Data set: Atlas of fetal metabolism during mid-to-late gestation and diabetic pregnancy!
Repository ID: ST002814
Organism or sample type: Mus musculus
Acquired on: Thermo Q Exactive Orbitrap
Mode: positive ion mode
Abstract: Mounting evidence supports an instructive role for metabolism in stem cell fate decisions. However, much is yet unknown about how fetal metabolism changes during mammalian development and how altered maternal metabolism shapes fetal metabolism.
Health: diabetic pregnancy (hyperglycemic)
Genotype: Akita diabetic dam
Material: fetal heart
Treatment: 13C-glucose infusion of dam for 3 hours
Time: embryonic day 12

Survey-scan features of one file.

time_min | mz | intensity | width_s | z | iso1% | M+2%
10.85 | 112.0507 | 5.2e3 | 66 | - | - | -
10.90 | 250.0503 | 1.1e5 | 127 | - | - | -
10.90 | 209.0686 | 3.3e4 | 25 | - | - | -
10.90 | 399.1435 | 3.1e4 | 70 | - | - | -
10.90 | 242.9988 | 1.4e4 | 97 | - | - | -
10.90 | 238.8978 | 7.8e3 | 83 | - | - | -
10.90 | 76.0399 | 6.1e3 | 77 | - | - | -
10.90 | 171.1202 | 6.0e3 | 101 | - | - | -
10.90 | 316.9603 | 5.6e3 | 18 | - | - | -
10.96 | 142.9479 | 1.4e5 | 101 | - | - | -
10.96 | 164.9298 | 6.1e4 | 97 | - | - | -
10.96 | 298.1866 | 5.7e4 | 24 | - | - | -
10.96 | 212.1753 | 5.3e4 | 35 | - | - | -
10.96 | 217.9496 | 3.1e4 | 101 | - | - | -
10.96 | 354.0349 | 3.0e4 | 97 | - | - | -
10.96 | 218.9837 | 2.9e4 | 104 | - | - | -
10.96 | 262.9063 | 2.4e4 | 87 | - | - | -
10.96 | 239.9317 | 2.1e4 | 94 | - | - | -
10.96 | 220.9246 | 1.9e4 | 90 | - | - | -
10.96 | 260.0099 | 1.4e4 | 101 | - | - | -
10.96 | 183.9745 | 1.3e4 | 97 | - | - | -
10.96 | 152.0914 | 1.3e4 | 28 | - | - | -
10.96 | 180.9037 | 1.3e4 | 94 | - | - | -
10.96 | 252.0482 | 9.6e3 | 120 | - | - | -
10.96 | 244.0328 | 8.7e3 | 97 | - | - | -
10.96 | 410.0300 | 6.4e3 | 59 | - | - | -
10.96 | 368.1265 | 6.3e3 | 14 | - | - | -
10.96 | 300.8907 | 6.2e3 | 38 | - | - | -
10.96 | 216.1227 | 6.1e3 | 49 | - | - | -
10.96 | 185.9901 | 6.0e3 | 32 | - | - | -
10.96 | 318.1543 | 5.6e3 | 25 | - | - | -
10.96 | 303.9200 | 5.4e3 | 21 | - | - | -
10.96 | 234.0892 | 4.7e3 | 28 | - | - | -
11.02 | 240.9245 | 2.1e4 | 80 | - | - | -
11.02 | 212.0719 | 1.9e4 | 28 | - | - | -
11.02 | 222.9204 | 1.6e4 | 87 | - | - | -
11.02 | 445.1638 | 1.4e4 | 90 | - | - | -
11.02 | 402.2258 | 1.2e4 | 14 | - | - | -
11.02 | 452.0118 | 8.4e3 | 25 | - | - | -
11.02 | 179.0101 | 8.1e3 | 110 | - | - | -
11.02 | 483.9905 | 7.9e3 | 25 | - | - | -
11.02 | 206.0549 | 7.5e3 | 80 | - | - | -
11.02 | 297.9155 | 7.0e3 | 46 | - | - | -
11.02 | 227.1999 | 6.2e3 | 48 | - | - | -
11.02 | 205.0039 | 6.1e3 | 35 | - | - | -
11.02 | 198.0070 | 5.5e3 | 32 | - | - | -
11.02 | 236.0808 | 5.1e3 | 21 | - | - | -
11.08 | 191.1387 | 2.3e5 | 25 | 1 | 9 | -
11.08 | 134.1174 | 7.5e4 | 28 | - | - | -
11.08 | 328.0740 | 3.4e4 | 18 | - | - | -
11.08 | 133.1128 | 2.1e4 | 14 | - | - | -
11.08 | 133.0909 | 1.1e4 | 21 | - | - | -
11.08 | 356.0050 | 9.5e3 | 83 | - | - | -
11.08 | 376.0166 | 8.6e3 | 90 | - | - | -
11.08 | 175.1439 | 8.0e3 | 21 | - | - | -
11.08 | 226.9038 | 7.2e3 | 21 | - | - | -
11.08 | 222.1120 | 6.5e3 | 39 | - | - | -
11.08 | 284.8880 | 5.9e3 | 21 | - | - | -
11.08 | 227.1384 | 5.0e3 | 49 | - | - | -
11.14 | 306.0923 | 7.8e4 | 18 | - | - | -
11.14 | 306.0747 | 1.9e4 | 21 | - | - | -
11.14 | 103.0869 | 9.2e3 | 128 | - | - | -
11.14 | 72.0813 | 6.2e3 | 76 | - | - | -
11.19 | 155.0788 | 1.1e5 | 24 | 1 | 7 | -
11.19 | 344.1840 | 9.4e4 | 24 | 1 | 17 | -
11.19 | 163.1075 | 2.9e4 | 35 | - | - | -
11.19 | 134.0941 | 2.1e4 | 28 | - | - | -
11.19 | 275.0370 | 1.5e4 | 21 | - | - | -
11.19 | 158.9217 | 1.5e4 | 94 | - | - | -
11.19 | 171.0528 | 1.1e4 | 35 | - | - | -
11.19 | 217.0531 | 1.1e4 | 21 | - | - | -
11.19 | 177.0864 | 1.0e4 | 24 | - | - | -
11.19 | 297.0188 | 8.4e3 | 14 | - | - | -
11.25 | 139.0177 | 1.3e5 | 272 | - | - | -
11.25 | 212.0105 | 4.5e4 | 42 | - | - | -
11.25 | 177.0607 | 3.3e4 | 28 | - | - | -
11.25 | 424.1008 | 2.9e4 | 17 | - | - | -
11.25 | 212.0505 | 2.4e4 | 25 | - | - | -
11.25 | 133.1023 | 2.0e4 | 21 | - | - | -
11.25 | 133.0560 | 1.9e4 | 28 | - | - | -
11.25 | 133.1013 | 1.7e4 | 24 | - | - | -
11.25 | 186.9115 | 1.3e4 | 90 | - | - | -
11.25 | 195.0588 | 1.2e4 | 28 | - | - | -
11.25 | 446.0833 | 1.2e4 | 14 | - | - | -
11.25 | 70.0658 | 1.1e4 | 31 | - | - | -
11.25 | 133.0759 | 8.0e3 | 17 | - | - | -
11.25 | 118.0500 | 6.3e3 | 114 | - | - | -
11.31 | 146.1649 | 1.6e5 | 107 | 1 | 8 | -
11.31 | 203.0062 | 2.9e4 | 107 | - | - | -
11.31 | 133.1143 | 2.7e4 | 21 | - | - | -
11.31 | 296.0505 | 1.1e4 | 97 | - | - | -
11.31 | 212.0468 | 8.9e3 | 49 | - | - | -
11.31 | 116.0844 | 7.5e3 | 21 | - | - | -
11.36 | 714.6417 | 1.0e4 | 24 | - | - | -
11.36 | 106.9718 | 6.3e3 | 59 | - | - | -
11.36 | 206.1390 | 6.3e3 | 52 | - | - | -
11.36 | 154.0860 | 5.5e3 | 56 | - | - | -
11.48 | 100.1124 | 1.8e5 | 45 | 1 | 7 | -
11.48 | 215.0759 | 9.8e3 | 100 | - | - | -
11.48 | 124.0409 | 8.2e3 | 63 | - | - | -
